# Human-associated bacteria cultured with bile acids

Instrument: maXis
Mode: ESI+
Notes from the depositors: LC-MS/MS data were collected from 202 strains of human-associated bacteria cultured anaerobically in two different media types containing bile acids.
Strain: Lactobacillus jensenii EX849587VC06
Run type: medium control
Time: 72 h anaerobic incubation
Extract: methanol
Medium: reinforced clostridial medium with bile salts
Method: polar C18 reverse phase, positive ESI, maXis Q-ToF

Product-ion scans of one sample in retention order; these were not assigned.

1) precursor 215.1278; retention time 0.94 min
80.030  139 / 84.024  183 / 84.062  1000 / 86.077  268 / 110.053  469 / 116.051  260 / 120.064  146 / 127.069  244 / 129.086  151 / 130.078  139 / 152.065  127 / 155.070  122 / 175.106  544 / 215.124  174

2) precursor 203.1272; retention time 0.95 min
84.024  122 / 84.061  99 / 85.021  33 / 86.077  1000 / 87.080  106 / 95.040  37 / 100.004  32 / 110.055  58 / 115.070  23 / 120.067  23 / 129.085  43 / 157.061  34 / 157.076  23 / 175.107  59

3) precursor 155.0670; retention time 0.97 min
82.046  448 / 83.048  32 / 85.020  240 / 97.018  20 / 98.043  75 / 99.074  129 / 109.058  22 / 110.020  25 / 110.043  36 / 111.017  15 / 127.070  443 / 128.074  27 / 153.052  50 / 155.066  1000

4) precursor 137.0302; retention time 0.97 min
76.994  26 / 82.021  193 / 91.035  96 / 92.005  129 / 94.021  189 / 107.031  41 / 110.017  718 / 117.039  45 / 119.018  1000 / 120.002  53 / 120.021  55 / 137.030  971

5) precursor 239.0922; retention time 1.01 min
84.061  139 / 84.940  123 / 91.035  83 / 110.055  115 / 119.033  312 / 120.064  62 / 123.028  285 / 129.087  71 / 136.060  1000 / 137.064  45 / 147.029  135 / 165.041  231 / 182.068  82 / 228.171  54

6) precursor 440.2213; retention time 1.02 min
84.061  95 / 112.071  76 / 115.069  89 / 116.054  69 / 127.069  104 / 129.085  93 / 140.064  63 / 158.077  142 / 175.105  174 / 212.129  124 / 237.123  84 / 255.136  400 / 256.137  114 / 440.221  1000

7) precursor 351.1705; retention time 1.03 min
84.061  147 / 86.077  437 / 129.086  164 / 154.035  142 / 164.093  474 / 189.110  156 / 194.105  137 / 202.060  138 / 212.117  277 / 230.128  1000 / 267.125  850 / 268.130  114 / 297.137  297 / 315.145  233

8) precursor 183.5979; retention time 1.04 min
82.033  21 / 83.041  98 / 84.061  41 / 86.077  169 / 91.034  44 / 93.026  64 / 97.950  32 / 110.054  1000 / 111.057  38 / 116.053  44 / 119.034  47 / 123.029  32 / 136.059  38 / 156.063  67

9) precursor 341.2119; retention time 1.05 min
84.026  263 / 84.061  626 / 86.077  252 / 110.054  1000 / 116.057  211 / 125.054  174 / 129.086  353 / 136.057  508 / 147.096  250 / 227.099  252 / 244.155  778 / 245.155  322 / 257.161  173 / 341.213  222

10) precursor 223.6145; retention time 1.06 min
82.044  68 / 84.061  597 / 95.040  35 / 101.090  36 / 104.036  70 / 110.054  98 / 111.074  35 / 112.071  42 / 116.054  135 / 120.063  73 / 127.069  110 / 129.086  1000 / 130.088  82 / 209.117  57

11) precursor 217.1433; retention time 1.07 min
83.041  56 / 84.061  403 / 86.077  61 / 96.027  41 / 98.040  49 / 104.048  40 / 110.054  185 / 112.067  56 / 116.054  1000 / 117.057  46 / 118.070  78 / 129.088  96 / 132.089  44 / 141.088  39

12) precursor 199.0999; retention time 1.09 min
83.040  72 / 84.063  49 / 86.077  167 / 93.028  55 / 110.054  1000 / 111.056  53 / 120.065  54 / 138.052  55 / 143.104  34 / 153.089  217 / 156.061  44 / 166.046  61 / 178.118  38 / 181.089  43

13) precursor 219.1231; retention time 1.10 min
83.042  61 / 84.025  78 / 84.061  97 / 86.077  1000 / 87.078  104 / 95.040  45 / 110.054  137 / 120.071  81 / 128.092  154 / 129.087  70 / 132.086  218 / 156.066  39 / 173.113  81 / 201.109  39

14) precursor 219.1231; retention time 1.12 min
83.042  59 / 84.026  103 / 84.061  97 / 86.077  1000 / 87.082  91 / 90.999  38 / 110.054  259 / 112.069  70 / 120.064  44 / 123.047  37 / 128.092  96 / 132.086  187 / 162.999  38 / 173.113  95

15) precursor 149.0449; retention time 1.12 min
77.019  373 / 79.035  450 / 81.025  44 / 91.035  370 / 93.050  124 / 95.032  182 / 96.036  74 / 102.024  56 / 103.036  1000 / 104.042  90 / 105.026  99 / 108.064  42 / 120.063  81 / 135.011  45

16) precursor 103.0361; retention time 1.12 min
75.002  48 / 77.018  1000 / 78.022  59 / 81.013  48 / 93.051  21 / 95.030  229 / 103.036  374

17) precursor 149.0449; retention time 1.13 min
77.018  298 / 78.026  47 / 79.034  463 / 80.035  39 / 84.025  48 / 91.034  217 / 93.053  92 / 95.030  99 / 97.035  30 / 102.028  70 / 103.037  1000 / 104.039  178 / 105.027  109 / 144.928  34

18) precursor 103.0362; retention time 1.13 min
75.002  30 / 77.019  1000 / 78.022  51 / 79.035  35 / 81.013  25 / 95.030  221 / 96.037  31 / 103.035  401

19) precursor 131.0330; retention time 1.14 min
77.019  352 / 81.013  22 / 95.031  185 / 102.028  86 / 103.036  1000 / 104.039  94 / 105.027  59

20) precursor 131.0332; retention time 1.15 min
77.019  314 / 78.021  42 / 95.030  104 / 96.034  31 / 102.027  79 / 103.036  1000 / 104.037  82 / 105.027  93 / 113.095  25

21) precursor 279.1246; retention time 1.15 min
84.026  130 / 84.061  334 / 86.040  190 / 86.076  258 / 104.033  134 / 110.054  221 / 115.073  104 / 120.064  1000 / 129.086  240 / 130.016  103 / 130.055  137 / 136.059  175 / 143.066  143 / 143.102  200

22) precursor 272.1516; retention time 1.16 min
84.025  139 / 84.062  253 / 86.077  125 / 110.052  121 / 112.023  55 / 120.063  133 / 127.070  1000 / 128.071  135 / 129.086  143 / 136.061  111 / 155.066  262 / 209.118  67 / 215.128  578 / 270.307  62

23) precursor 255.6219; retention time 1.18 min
83.041  102 / 84.061  139 / 86.078  171 / 98.043  114 / 110.055  774 / 112.066  90 / 116.054  132 / 120.064  101 / 152.092  76 / 156.061  125 / 169.121  159 / 195.101  1000 / 197.113  120 / 210.113  84

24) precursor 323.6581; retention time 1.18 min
84.025  194 / 84.061  202 / 86.077  176 / 104.035  287 / 127.071  153 / 129.087  201 / 130.071  205 / 147.098  217 / 155.066  262 / 173.078  139 / 226.145  130 / 244.157  1000 / 245.157  187 / 315.194  224

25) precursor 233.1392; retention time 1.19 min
84.062  199 / 84.940  125 / 86.077  1000 / 100.989  101 / 110.055  107 / 132.085  233 / 136.068  141 / 142.111  185 / 165.042  101 / 167.065  99 / 175.084  99 / 180.053  99 / 187.134  133 / 188.130  137

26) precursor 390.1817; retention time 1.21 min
84.024  338 / 84.062  152 / 86.077  1000 / 102.038  338 / 129.051  118 / 129.087  192 / 130.034  156 / 148.045  381 / 170.107  98 / 209.081  218 / 215.128  537 / 241.074  229 / 243.122  140 / 259.083  149

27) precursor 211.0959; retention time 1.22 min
84.025  114 / 84.061  417 / 86.039  456 / 98.041  1000 / 110.055  175 / 114.038  764 / 115.042  110 / 120.064  110 / 121.070  101 / 124.025  101 / 130.048  137 / 151.022  121 / 155.141  114 / 211.096  876

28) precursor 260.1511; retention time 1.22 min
75.035  91 / 84.025  134 / 84.061  123 / 86.077  1000 / 101.053  45 / 110.054  100 / 115.069  69 / 120.065  86 / 130.075  52 / 132.087  51 / 143.103  609 / 147.062  46 / 226.145  42 / 244.155  45

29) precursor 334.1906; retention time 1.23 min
84.025  125 / 84.061  222 / 86.077  914 / 101.052  257 / 110.054  170 / 120.063  201 / 127.075  83 / 129.086  128 / 130.034  137 / 142.108  127 / 143.102  145 / 157.120  211 / 166.074  91 / 187.133  1000

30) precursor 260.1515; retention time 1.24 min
84.025  120 / 84.060  142 / 85.067  40 / 86.077  1000 / 87.081  64 / 110.053  71 / 120.065  54 / 129.086  87 / 132.085  55 / 136.060  47 / 143.103  563 / 144.108  76 / 171.101  42 / 197.113  57

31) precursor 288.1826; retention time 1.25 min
84.026  97 / 84.062  339 / 86.042  99 / 86.076  1000 / 87.080  90 / 98.042  82 / 101.052  108 / 110.055  110 / 112.070  89 / 129.087  153 / 143.101  245 / 175.095  267 / 185.152  364 / 215.132  108

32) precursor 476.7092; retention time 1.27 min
84.060  219 / 86.078  534 / 102.036  222 / 129.087  413 / 143.104  473 / 147.061  251 / 148.047  198 / 152.044  230 / 157.120  1000 / 177.076  254 / 186.112  208 / 267.068  221 / 299.167  273 / 459.211  231

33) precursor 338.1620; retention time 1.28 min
84.025  978 / 84.061  218 / 86.078  528 / 102.036  567 / 120.064  195 / 129.086  194 / 130.035  482 / 148.045  431 / 227.093  211 / 241.071  200 / 241.120  568 / 258.147  499 / 286.142  1000 / 287.145  188

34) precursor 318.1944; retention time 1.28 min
84.025  52 / 84.061  79 / 86.077  1000 / 87.078  58 / 110.055  78 / 116.054  42 / 128.092  63 / 143.103  150 / 159.080  48 / 173.115  340 / 174.115  40 / 185.153  184 / 201.111  104 / 215.125  46

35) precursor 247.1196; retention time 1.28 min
84.025  184 / 84.062  431 / 85.020  226 / 86.076  668 / 98.004  219 / 110.005  840 / 110.056  253 / 113.091  354 / 129.085  195 / 132.086  237 / 141.087  1000 / 166.072  617 / 181.084  521 / 187.095  188

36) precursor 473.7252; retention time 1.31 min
86.077  599 / 129.087  941 / 143.103  1000 / 155.069  334 / 157.121  502 / 171.099  232 / 186.115  255 / 198.110  238 / 211.133  246 / 227.095  298 / 262.092  394 / 299.163  275 / 388.676  298 / 389.668  306

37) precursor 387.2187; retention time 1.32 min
84.061  82 / 86.040  53 / 86.076  272 / 102.038  57 / 128.091  61 / 129.087  229 / 130.034  91 / 147.062  63 / 148.045  71 / 173.115  552 / 187.095  1000 / 188.095  134 / 197.116  94 / 215.130  163

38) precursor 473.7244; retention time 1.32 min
84.062  188 / 86.078  511 / 129.086  496 / 143.102  1000 / 148.046  174 / 157.117  239 / 177.074  284 / 244.082  200 / 262.095  186 / 299.173  196 / 337.161  192 / 379.665  192 / 388.665  401 / 389.169  284

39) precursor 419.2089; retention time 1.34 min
84.026  234 / 84.060  225 / 86.076  264 / 110.054  268 / 127.067  157 / 129.088  214 / 130.033  180 / 132.086  167 / 142.071  153 / 187.061  180 / 187.096  1000 / 215.089  224 / 215.123  188 / 221.118  175

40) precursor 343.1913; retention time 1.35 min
84.025  175 / 86.078  221 / 102.036  274 / 110.054  100 / 116.054  1000 / 127.070  288 / 129.087  123 / 155.066  245 / 185.148  83 / 187.094  346 / 201.111  594 / 227.092  626 / 229.107  164 / 244.118  218

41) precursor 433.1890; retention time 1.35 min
84.060  471 / 86.041  425 / 86.077  1000 / 110.055  311 / 129.087  786 / 130.034  520 / 143.066  590 / 143.106  370 / 147.063  546 / 166.076  258 / 171.062  859 / 181.085  399 / 201.111  229 / 228.121  238

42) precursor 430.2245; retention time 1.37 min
86.042  202 / 86.077  238 / 110.052  161 / 127.072  159 / 129.086  446 / 130.034  185 / 143.067  267 / 143.103  233 / 147.061  603 / 152.068  146 / 171.062  1000 / 185.079  159 / 187.094  308 / 284.153  316

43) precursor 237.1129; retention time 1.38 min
84.062  118 / 86.076  73 / 103.037  72 / 111.078  54 / 120.064  1000 / 121.067  80 / 129.087  179 / 130.034  65 / 136.059  73 / 139.070  74 / 157.990  39 / 172.078  45 / 186.110  48 / 187.094  42

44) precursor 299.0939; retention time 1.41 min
84.062  406 / 86.077  1000 / 103.037  169 / 110.055  337 / 114.075  188 / 126.073  324 / 129.089  262 / 148.043  160 / 155.103  622 / 166.078  168 / 172.081  156 / 173.116  425 / 175.110  156 / 201.112  270

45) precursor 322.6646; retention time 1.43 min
86.041  917 / 86.078  822 / 112.069  210 / 115.071  184 / 116.055  141 / 120.064  214 / 129.085  135 / 143.065  243 / 143.103  1000 / 158.077  198 / 171.063  389 / 173.114  272 / 175.106  602 / 317.143  142

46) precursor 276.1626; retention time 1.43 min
84.061  507 / 86.077  352 / 91.036  531 / 95.030  136 / 112.058  259 / 113.018  219 / 120.064  1000 / 129.086  283 / 175.072  745 / 186.117  145 / 203.069  232 / 231.138  293 / 259.134  645 / 276.163  157

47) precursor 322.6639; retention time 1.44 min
86.041  1000 / 86.077  857 / 112.073  129 / 113.057  154 / 141.049  103 / 143.067  215 / 143.103  937 / 156.065  107 / 158.079  151 / 159.065  351 / 171.062  172 / 175.106  524 / 300.111  190 / 304.150  127

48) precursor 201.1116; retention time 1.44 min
84.060  215 / 86.077  1000 / 87.083  112 / 109.974  83 / 110.055  188 / 112.073  80 / 114.023  94 / 114.074  114 / 126.076  123 / 128.093  115 / 130.080  122 / 153.087  235 / 177.005  80 / 201.110  85

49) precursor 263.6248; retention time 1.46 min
84.025  691 / 86.076  380 / 102.036  100 / 110.054  1000 / 111.056  93 / 132.085  86 / 141.051  71 / 143.103  87 / 156.063  65 / 166.047  94 / 197.115  119 / 209.091  143 / 227.103  329 / 244.154  70

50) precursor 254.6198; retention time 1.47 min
84.025  368 / 84.062  207 / 86.077  283 / 110.053  1000 / 120.065  216 / 129.085  122 / 130.051  83 / 143.101  95 / 156.063  99 / 166.046  104 / 169.050  81 / 195.103  190 / 196.102  90 / 227.102  295

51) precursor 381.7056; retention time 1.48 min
84.061  166 / 86.079  156 / 119.034  165 / 129.087  751 / 136.060  1000 / 137.061  122 / 147.028  178 / 156.061  162 / 181.085  136 / 215.129  334 / 216.132  104 / 239.106  95 / 239.139  150 / 343.225  122

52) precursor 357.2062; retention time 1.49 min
84.026  253 / 84.061  617 / 86.041  439 / 86.076  759 / 129.086  1000 / 130.088  189 / 143.103  373 / 147.063  427 / 155.065  161 / 189.074  603 / 240.126  286 / 244.117  370 / 258.135  168 / 277.118  143

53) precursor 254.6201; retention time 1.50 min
81.015  73 / 84.025  714 / 84.061  185 / 86.076  484 / 110.054  1000 / 111.056  153 / 129.086  153 / 136.063  69 / 143.101  134 / 156.063  102 / 166.050  114 / 209.094  81 / 227.103  352 / 234.117  62

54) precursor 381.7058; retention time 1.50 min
84.025  67 / 84.061  62 / 86.077  75 / 119.035  67 / 129.051  61 / 129.087  297 / 136.060  1000 / 156.065  102 / 181.081  81 / 215.126  233 / 239.102  63 / 239.139  94 / 240.122  151 / 297.137  69

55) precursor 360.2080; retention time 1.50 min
84.025  137 / 84.062  292 / 86.041  203 / 86.077  1000 / 87.082  157 / 129.087  186 / 130.035  182 / 136.060  130 / 148.045  249 / 175.104  139 / 185.154  579 / 189.074  268 / 244.121  198 / 298.141  108

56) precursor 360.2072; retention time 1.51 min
84.061  77 / 86.041  64 / 86.078  1000 / 112.068  46 / 116.052  46 / 129.087  270 / 130.034  107 / 143.103  64 / 148.046  121 / 183.137  82 / 185.155  403 / 189.073  82 / 195.100  56 / 247.120  111

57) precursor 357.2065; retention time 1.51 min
84.025  158 / 84.061  325 / 86.077  788 / 110.054  190 / 129.086  1000 / 130.034  149 / 147.063  436 / 148.044  241 / 183.135  200 / 185.153  392 / 187.095  260 / 240.123  263 / 244.119  685 / 261.137  140

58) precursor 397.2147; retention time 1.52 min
84.063  321 / 86.076  239 / 110.053  1000 / 136.061  177 / 143.104  203 / 147.043  140 / 155.067  207 / 171.062  159 / 204.063  204 / 209.092  266 / 218.091  192 / 227.102  293 / 311.149  138 / 341.165  176

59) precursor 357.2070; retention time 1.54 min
84.061  260 / 86.078  1000 / 110.051  145 / 112.070  143 / 129.087  599 / 130.033  139 / 147.060  304 / 148.047  190 / 185.152  383 / 202.109  106 / 211.097  120 / 227.096  156 / 244.119  431 / 262.133  104

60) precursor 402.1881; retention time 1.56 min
84.062  1000 / 110.054  349 / 127.071  388 / 129.086  578 / 130.033  383 / 136.058  428 / 148.048  750 / 155.069  483 / 157.086  360 / 185.076  362 / 221.120  336 / 235.079  541 / 240.126  557 / 373.160  478

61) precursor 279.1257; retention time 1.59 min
84.061  50 / 91.035  162 / 112.003  46 / 114.038  29 / 116.053  389 / 117.057  20 / 118.048  25 / 119.033  198 / 120.063  24 / 129.087  37 / 130.016  50 / 136.060  1000 / 137.063  79 / 158.012  65

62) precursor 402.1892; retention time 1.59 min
84.062  1000 / 86.078  264 / 130.033  408 / 148.047  511 / 157.082  283 / 173.077  288 / 173.118  295 / 221.120  310 / 235.080  361 / 258.140  265 / 320.190  255 / 355.155  292 / 356.139  301 / 373.164  573

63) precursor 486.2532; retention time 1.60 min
84.025  150 / 84.061  130 / 86.039  90 / 86.076  444 / 101.089  85 / 110.054  203 / 131.103  308 / 155.067  181 / 167.067  98 / 175.107  102 / 187.094  89 / 214.105  90 / 245.103  1000 / 258.107  84

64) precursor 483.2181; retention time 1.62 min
84.063  248 / 86.078  276 / 110.052  150 / 130.085  124 / 131.102  165 / 136.053  128 / 166.071  144 / 187.094  212 / 211.099  135 / 244.119  125 / 245.103  1000 / 246.109  127 / 384.221  127 / 451.176  125

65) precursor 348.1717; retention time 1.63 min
84.025  374 / 84.061  252 / 86.078  666 / 110.054  1000 / 130.037  237 / 145.045  180 / 147.060  636 / 207.074  176 / 227.094  228 / 234.088  181 / 244.116  278 / 252.102  725 / 321.123  378 / 339.132  370

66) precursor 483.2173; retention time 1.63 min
86.078  282 / 127.071  131 / 129.086  104 / 131.101  241 / 148.048  200 / 157.082  131 / 209.081  121 / 225.113  175 / 242.140  116 / 245.103  1000 / 354.123  291 / 396.180  131 / 452.191  108 / 481.197  103

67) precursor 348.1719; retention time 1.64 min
84.061  243 / 86.078  649 / 110.054  1000 / 120.064  172 / 129.085  286 / 147.064  333 / 207.075  253 / 227.095  192 / 244.119  161 / 252.101  621 / 253.106  146 / 291.114  159 / 321.128  183 / 339.134  317

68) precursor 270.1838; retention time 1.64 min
84.061  214 / 85.020  75 / 98.042  347 / 110.053  81 / 120.066  64 / 129.085  91 / 136.047  134 / 138.115  154 / 141.088  90 / 166.109  138 / 183.137  747 / 211.133  1000 / 212.135  118 / 270.181  176

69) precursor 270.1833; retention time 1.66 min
84.062  162 / 86.077  147 / 98.042  340 / 112.067  75 / 120.063  87 / 129.087  81 / 136.048  79 / 138.111  146 / 141.090  76 / 166.109  182 / 183.137  474 / 211.133  1000 / 212.135  87 / 270.185  154

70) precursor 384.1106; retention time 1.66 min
84.024  134 / 110.053  125 / 119.032  131 / 129.086  448 / 136.060  630 / 147.029  165 / 155.068  129 / 162.063  182 / 188.046  121 / 192.039  221 / 215.128  219 / 234.051  258 / 252.065  1000 / 253.067  174

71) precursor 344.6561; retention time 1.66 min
84.026  188 / 84.060  117 / 86.077  245 / 97.009  131 / 102.037  96 / 110.054  1000 / 129.087  114 / 183.099  187 / 199.097  432 / 227.099  443 / 229.108  431 / 237.076  82 / 244.111  125 / 265.072  107

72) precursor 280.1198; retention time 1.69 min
84.061  85 / 91.036  324 / 112.004  63 / 116.054  366 / 119.034  253 / 120.065  199 / 130.015  55 / 136.060  1000 / 137.063  168 / 158.013  90 / 172.064  51 / 175.073  157 / 182.042  57 / 200.060  134

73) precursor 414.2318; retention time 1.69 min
86.077  248 / 110.054  276 / 127.071  950 / 129.087  252 / 130.035  315 / 141.087  282 / 147.061  347 / 155.068  1000 / 187.096  814 / 199.057  235 / 209.084  250 / 244.120  414 / 286.145  481 / 331.113  250

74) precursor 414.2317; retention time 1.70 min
84.024  200 / 84.061  177 / 86.076  452 / 102.039  228 / 127.071  490 / 130.034  624 / 143.104  413 / 147.061  646 / 155.069  1000 / 171.098  240 / 187.096  331 / 226.105  186 / 227.090  192 / 286.146  175

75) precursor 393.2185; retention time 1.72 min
86.076  353 / 128.090  253 / 143.068  141 / 164.093  216 / 186.106  195 / 196.121  321 / 212.116  343 / 225.078  194 / 230.130  1000 / 231.156  199 / 309.171  855 / 339.182  159 / 357.193  493 / 375.205  215

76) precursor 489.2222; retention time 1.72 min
84.026  175 / 86.076  365 / 102.037  306 / 130.071  219 / 131.102  170 / 140.057  180 / 185.080  384 / 187.096  171 / 203.092  792 / 204.095  174 / 245.065  323 / 245.104  1000 / 262.130  226 / 373.170  222

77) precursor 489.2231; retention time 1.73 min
84.026  505 / 86.078  404 / 87.080  354 / 129.086  314 / 140.055  319 / 147.100  688 / 185.079  456 / 203.088  1000 / 231.086  384 / 245.069  582 / 245.104  955 / 262.129  443 / 328.146  358 / 373.169  354

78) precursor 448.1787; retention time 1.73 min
84.027  222 / 86.076  300 / 110.054  222 / 112.058  222 / 128.055  211 / 129.086  330 / 130.035  472 / 159.077  1000 / 170.047  569 / 185.044  228 / 227.124  271 / 271.097  213 / 285.080  196 / 330.208  705

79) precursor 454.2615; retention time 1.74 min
84.061  466 / 86.042  146 / 110.054  207 / 127.071  154 / 129.089  371 / 138.051  177 / 143.100  143 / 166.074  205 / 187.093  191 / 195.097  150 / 215.128  1000 / 216.132  180 / 244.117  152 / 330.206  136

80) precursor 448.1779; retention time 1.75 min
84.025  156 / 86.077  322 / 112.059  287 / 130.046  549 / 132.066  322 / 147.062  192 / 159.077  1000 / 170.047  702 / 202.076  208 / 227.125  258 / 262.097  242 / 285.075  250 / 330.204  731 / 337.171  234

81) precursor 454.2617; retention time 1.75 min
84.023  120 / 84.061  472 / 110.055  178 / 112.070  130 / 126.075  124 / 127.071  148 / 129.085  268 / 130.086  114 / 159.061  166 / 168.048  120 / 179.076  114 / 187.096  163 / 215.129  1000 / 244.123  125

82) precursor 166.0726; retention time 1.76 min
82.034  71 / 84.940  486 / 91.034  128 / 93.051  143 / 94.055  60 / 103.036  754 / 104.039  159 / 106.026  52 / 110.952  48 / 116.051  50 / 120.064  1000 / 122.995  52 / 125.042  57 / 130.996  63

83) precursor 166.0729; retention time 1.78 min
77.019  35 / 80.928  42 / 84.023  87 / 84.940  375 / 92.040  35 / 93.050  73 / 95.028  34 / 102.952  62 / 103.036  586 / 104.039  83 / 105.029  72 / 118.049  41 / 120.064  1000 / 121.069  166

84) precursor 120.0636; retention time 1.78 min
77.019  353 / 78.022  187 / 78.964  66 / 91.033  146 / 93.051  82 / 95.030  356 / 96.976  53 / 103.037  1000 / 104.044  119 / 105.026  93 / 105.052  84 / 118.069  57 / 120.064  312

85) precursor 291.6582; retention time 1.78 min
84.026  970 / 84.061  718 / 86.076  651 / 129.051  312 / 129.086  1000 / 136.060  218 / 143.101  289 / 147.098  287 / 173.114  395 / 175.105  273 / 215.129  681 / 219.122  225 / 240.126  661 / 244.158  411

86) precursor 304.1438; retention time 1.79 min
84.060  223 / 86.077  1000 / 110.054  254 / 120.064  141 / 127.036  127 / 128.020  121 / 129.085  216 / 132.085  325 / 136.063  111 / 143.103  142 / 145.045  203 / 159.100  249 / 171.099  148 / 189.111  151

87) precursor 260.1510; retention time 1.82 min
84.025  125 / 84.060  189 / 86.077  958 / 110.053  173 / 129.051  129 / 129.084  91 / 132.087  1000 / 143.103  241 / 147.101  104 / 156.099  87 / 157.093  131 / 189.117  214 / 194.071  98 / 244.154  90

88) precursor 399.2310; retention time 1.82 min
84.061  358 / 110.055  475 / 116.055  249 / 129.046  386 / 129.087  367 / 155.065  362 / 156.056  219 / 158.078  325 / 188.081  384 / 196.093  209 / 197.116  1000 / 198.078  231 / 244.117  296 / 399.230  814

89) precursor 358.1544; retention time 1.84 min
86.077  1000 / 102.035  325 / 116.052  299 / 120.063  396 / 130.084  197 / 139.040  166 / 154.048  171 / 155.069  212 / 164.089  189 / 170.104  187 / 178.059  192 / 210.996  161 / 230.132  182 / 309.158  215

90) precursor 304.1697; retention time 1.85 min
86.077  220 / 91.036  94 / 98.041  190 / 112.069  64 / 120.064  212 / 132.084  67 / 172.099  84 / 175.072  123 / 200.094  165 / 217.122  457 / 245.119  1000 / 246.123  179 / 287.142  122 / 304.169  306

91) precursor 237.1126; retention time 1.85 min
81.025  44 / 84.023  46 / 84.062  132 / 86.077  90 / 103.037  62 / 110.053  143 / 120.064  1000 / 121.067  66 / 131.034  138 / 149.043  66 / 166.072  108 / 183.896  72 / 185.096  49 / 235.111  66
